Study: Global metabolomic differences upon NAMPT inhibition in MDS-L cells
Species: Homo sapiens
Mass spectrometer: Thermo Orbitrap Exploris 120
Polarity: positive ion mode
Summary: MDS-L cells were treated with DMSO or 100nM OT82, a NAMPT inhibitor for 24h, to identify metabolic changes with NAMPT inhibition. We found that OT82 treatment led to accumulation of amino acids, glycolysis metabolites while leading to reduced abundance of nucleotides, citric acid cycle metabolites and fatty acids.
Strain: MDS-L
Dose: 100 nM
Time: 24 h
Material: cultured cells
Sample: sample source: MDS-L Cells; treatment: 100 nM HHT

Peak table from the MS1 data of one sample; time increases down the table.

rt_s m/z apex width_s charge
37 253.910 2.1e5 2 -
37 372.882 2.0e5 2 -
37 306.895 1.8e5 1 -
37 236.907 1.6e5 2 -
37 275.892 1.3e5 1 -
37 238.907 9.8e4 1 -
37 442.870 9.4e4 1 -
37 349.892 9.0e4 2 -
37 307.893 7.7e4 1 -
37 479.854 7.6e4 1 -
37 281.904 7.2e4 2 -
37 443.867 5.3e4 2 -
37 375.880 4.0e4 1 -
37 320.864 3.8e4 1 -
37 408.919 3.3e5 2 -
37 340.932 2.9e5 2 -
37 476.907 2.3e5 2 -
37 440.869 2.0e5 2 -
37 544.895 1.9e5 2 1
37 612.882 1.8e5 2 -
37 225.915 1.7e5 2 -
37 140.068 1.5e5 2 -
37 508.857 1.3e5 2 -
37 816.844 1.1e5 2 -
37 540.890 9.0e4 2 -
37 374.882 8.4e4 2 -
37 389.884 8.3e4 1 -
37 510.857 8.0e4 1 -
37 411.867 7.5e4 1 -
37 848.795 6.6e4 1 -
37 780.807 6.0e4 2 -
37 621.842 5.5e4 1 -
37 578.845 5.4e4 2 -
37 646.833 4.4e4 1 -
37 714.820 4.0e4 1 -
37 793.848 1.4e5 2 -
37 725.860 1.3e5 2 2
37 185.115 1.3e5 2 -
37 122.058 1.3e5 2 -
37 655.871 1.1e5 1 -
37 895.828 1.1e5 1 -
37 884.832 9.9e4 2 -
37 691.866 9.5e4 2 -
37 809.823 9.0e4 1 -
37 741.835 7.4e4 2 -
37 707.841 6.7e4 1 -
37 615.829 6.5e4 1 -
37 293.208 5.5e4 1 -
37 157.084 4.5e4 3 -
37 485.867 4.1e4 1 -
37 827.842 1.5e5 1 -
37 493.202 1.4e5 2 -
37 657.873 1.4e5 1 -
37 956.794 1.3e5 1 -
37 748.856 1.2e5 2 -
37 759.853 1.2e5 2 -
37 270.978 1.1e5 2 -
37 775.828 1.0e5 1 -
37 120.987 9.6e4 1 -
37 156.042 8.1e4 1 -
37 674.848 5.6e4 1 -
37 168.063 5.3e4 2 -
37 342.930 4.8e4 2 -
38 881.321 4.7e5 1 -
38 847.327 3.9e5 1 2
38 643.365 3.4e5 1 2
38 677.359 3.2e5 1 2
38 915.314 3.1e5 1 -
38 684.844 2.7e5 1 -
38 168.147 2.1e5 4 -
38 567.391 1.6e5 2 -
38 861.834 1.2e5 2 -
38 218.186 1.1e5 2 -
38 293.151 1.1e5 1 -
38 204.220 1.1e5 2 -
38 574.876 1.0e5 1 -
38 856.813 8.7e4 1 -
38 191.077 8.3e4 1 -
38 791.845 7.9e4 1 -
38 467.102 7.7e4 1 -
38 623.879 7.0e4 1 -
38 156.077 5.1e4 2 -
38 187.192 4.6e4 2 -
38 89.107 3.5e4 3 -
38 185.042 2.4e5 4 -
38 147.162 1.4e5 3 -
38 258.899 1.2e5 1 -
38 166.048 1.2e5 2 -
38 441.189 2.9e5 4 -
38 193.131 1.3e5 2 -
39 166.934 3.5e5 1 -
39 160.181 1.7e5 3 -
39 72.081 1.6e5 2 -
39 306.850 3.7e5 1 -
39 366.197 1.2e5 3 -
39 526.705 4.4e5 1 -
39 158.165 4.0e5 2 -
39 584.664 3.0e5 1 -
40 456.700 4.8e5 1 -
40 458.697 4.3e5 1 -
40 328.802 3.9e5 1 -
40 396.744 3.9e5 1 -
40 400.738 3.8e5 1 -
40 582.667 3.4e5 1 -
40 642.622 3.4e5 1 -
40 522.711 3.3e5 1 -
40 554.646 2.8e5 1 -
40 640.625 2.6e5 1 -
40 580.672 1.9e5 4 -
40 700.581 1.8e5 1 -
40 638.629 1.7e5 2 -
40 698.584 1.5e5 1 -
40 226.862 1.3e5 1 -
40 618.596 4.7e5 1 -
40 516.656 4.1e5 1 -
40 676.554 3.9e5 1 -
40 514.659 3.6e5 1 -
40 214.836 3.5e5 2 -
40 672.561 3.2e5 1 -
40 734.514 3.2e5 1 -
40 574.614 3.1e5 1 -
40 732.516 2.8e5 1 -
40 264.014 2.6e5 2 -
40 562.634 2.6e5 1 -
40 98.920 2.4e5 2 -
40 285.996 1.0e5 2 -
40 378.729 4.6e5 2 -
40 112.896 4.2e5 2 -
40 212.839 4.2e5 2 -
40 274.839 4.0e5 5 -
40 612.561 3.8e5 1 -
40 646.571 3.2e5 2 -
40 334.748 3.1e5 1 -
40 528.656 2.8e5 2 -
40 592.606 2.6e5 2 -
40 320.771 2.5e5 1 -
40 510.621 2.4e5 1 -
40 864.429 2.3e5 1 -
40 840.449 2.0e5 1 -
40 736.464 1.8e5 1 -
40 788.480 1.7e5 1 -
40 300.816 1.6e5 5 -
40 404.686 1.6e5 1 -
40 762.488 1.5e5 1 -
40 154.880 1.2e5 1 -
40 862.432 1.0e5 1 -
40 730.553 1.0e5 6 -
40 288.769 9.5e4 1 -
40 470.697 4.8e5 2 -
40 624.541 4.6e5 1 -
40 416.733 4.5e5 4 -
40 726.481 4.4e5 1 -
40 147.076 4.3e5 1 -
40 588.612 4.3e5 2 -
40 240.860 4.2e5 5 -
40 750.508 4.2e5 2 -
40 648.568 4.2e5 2 -
40 844.443 4.2e5 1 -
40 620.547 4.2e5 1 -
40 778.448 3.9e5 1 -
40 706.526 3.9e5 2 -
40 842.446 3.9e5 1 -
40 402.756 3.8e5 3 -
40 602.576 3.8e5 2 -
40 798.417 3.8e5 1 -
40 682.500 3.8e5 1 -
40 378.777 3.6e5 7 -
40 650.564 3.6e5 1 -
40 694.546 3.6e5 2 -
40 866.426 3.6e5 1 -
40 636.588 3.5e5 2 -
40 680.502 3.5e5 1 -
40 502.632 3.5e5 1 -
40 358.774 3.5e5 4 -
40 596.664 3.4e5 6 -
40 714.579 3.4e5 3 -
40 720.489 3.4e5 1 -
40 658.617 3.4e5 6 -
40 796.420 3.3e5 1 -
40 670.520 3.3e5 1 -
40 626.538 3.2e5 1 -
40 716.576 3.2e5 2 -
40 686.558 3.1e5 1 -
40 800.414 3.0e5 1 -
40 846.440 3.0e5 2 -
40 708.523 3.0e5 1 -
40 752.505 2.9e5 1 -
40 746.513 2.8e5 2 -
40 568.579 2.8e5 2 -
40 764.484 2.8e5 1 -
40 728.478 2.7e5 1 -
40 704.529 2.7e5 2 -
40 868.423 2.6e5 1 -
40 262.859 2.6e5 3 -
40 534.647 2.5e5 2 -
40 452.662 2.5e5 1 -
40 578.629 2.4e5 2 -
40 740.458 2.4e5 1 -
40 738.461 2.3e5 1 -
40 586.615 2.3e5 2 -
